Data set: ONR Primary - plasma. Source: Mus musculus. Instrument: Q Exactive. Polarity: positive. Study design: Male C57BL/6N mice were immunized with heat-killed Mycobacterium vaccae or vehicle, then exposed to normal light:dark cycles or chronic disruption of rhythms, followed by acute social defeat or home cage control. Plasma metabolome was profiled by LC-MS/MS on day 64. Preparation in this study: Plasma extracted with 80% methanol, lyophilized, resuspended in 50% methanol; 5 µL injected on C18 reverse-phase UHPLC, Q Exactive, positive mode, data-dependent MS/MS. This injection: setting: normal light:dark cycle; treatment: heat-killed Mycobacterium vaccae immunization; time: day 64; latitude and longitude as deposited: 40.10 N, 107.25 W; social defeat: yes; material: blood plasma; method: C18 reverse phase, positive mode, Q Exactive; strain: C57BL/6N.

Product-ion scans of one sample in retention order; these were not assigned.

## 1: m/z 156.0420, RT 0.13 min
strong (>30%): 72.937 113.964 131.974 156.042
medium (5-30%): 74.096 90.947 114.964 115.964 130.062 132.958 134.011 140.106 142.967 151.939

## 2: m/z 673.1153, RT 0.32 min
strong (>30%): 315.079 337.062 381.026
medium (5-30%): 132.004 199.990 204.024
weak (<5%): 182.042 233.050 247.067 279.056 316.085 332.884 338.064 359.044

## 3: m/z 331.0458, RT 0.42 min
strong (>30%): 56.965 225.055 243.065 269.044 287.054 331.049
medium (5-30%): 125.107 130.017 142.017 144.033 164.023 172.028 181.065 199.075 200.023 201.054 213.054 217.086 231.065 251.033 261.076 305.065

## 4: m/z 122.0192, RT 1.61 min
strong (>30%): 122.019
medium (5-30%): 62.929 72.937 97.008
weak (<5%): 55.935 78.997 84.960 90.947 99.003 103.955 104.009 110.026 113.963 116.966

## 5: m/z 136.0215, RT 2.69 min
strong (>30%): 136.021
medium (5-30%): 91.054
weak (<5%): 56.965 64.981 79.054 93.070 107.086

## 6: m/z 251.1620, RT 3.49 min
strong (>30%): 251.161
medium (5-30%): 63.908 143.928 217.852 229.073

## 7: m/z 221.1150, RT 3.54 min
strong (>30%): 221.115
medium (5-30%): 53.309 55.622 60.869 66.770 73.400 81.765 82.607 90.977 99.531 99.764 156.970

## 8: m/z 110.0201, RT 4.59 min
strong (>30%): 87.004
medium (5-30%): 67.055 72.937 96.009
weak (<5%): 69.045 69.934 77.999 81.070 90.948 93.045 105.003

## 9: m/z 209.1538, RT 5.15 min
strong (>30%): 209.154
medium (5-30%): 74.909 109.075 117.959
weak (<5%): 50.080

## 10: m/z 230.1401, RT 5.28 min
strong (>30%): 230.140
medium (5-30%): 84.960 148.087
weak (<5%): 89.933 106.088 124.087 192.911

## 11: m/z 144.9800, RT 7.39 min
strong (>30%): 121.966
medium (5-30%): 62.929 103.955
weak (<5%): 144.982

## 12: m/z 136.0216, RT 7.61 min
strong (>30%): 136.021
medium (5-30%): 109.076
weak (<5%): 91.054 95.060

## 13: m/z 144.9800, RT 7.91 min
strong (>30%): 121.966
medium (5-30%): 62.929 103.955
weak (<5%): 144.982

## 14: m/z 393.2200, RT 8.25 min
strong (>30%): 329.177 347.188
medium (5-30%): 120.911 240.141 307.135 309.149 311.167 327.159 365.690 372.325

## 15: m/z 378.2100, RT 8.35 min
strong (>30%): 335.166 337.182 355.194
medium (5-30%): 93.056 97.858 157.170 338.186 356.195

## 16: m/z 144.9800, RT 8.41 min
strong (>30%): 121.966
medium (5-30%): 62.929 103.955
weak (<5%): 144.982

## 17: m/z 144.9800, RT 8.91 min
strong (>30%): 121.966
medium (5-30%): 62.929 103.955
weak (<5%): 144.982

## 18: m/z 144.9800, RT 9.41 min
strong (>30%): 121.966
medium (5-30%): 62.929 103.955
weak (<5%): 144.982

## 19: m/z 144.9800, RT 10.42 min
strong (>30%): 121.966
medium (5-30%): 62.929 103.955 120.965
weak (<5%): 144.982

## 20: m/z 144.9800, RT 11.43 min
strong (>30%): 121.966
medium (5-30%): 62.929 103.955
weak (<5%): 144.982

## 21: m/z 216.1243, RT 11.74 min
strong (>30%): 216.126
medium (5-30%): 134.071 148.087 151.939 174.103 175.098
weak (<5%): 65.949

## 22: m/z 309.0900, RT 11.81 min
strong (>30%): 268.061
medium (5-30%): 210.008 227.035 228.020 229.014 269.064 309.088
weak (<5%): 90.976 121.966 138.993 169.990 186.991

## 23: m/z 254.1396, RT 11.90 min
strong (>30%): 254.140
medium (5-30%): 69.070 117.959 172.087 212.237 213.114 220.884
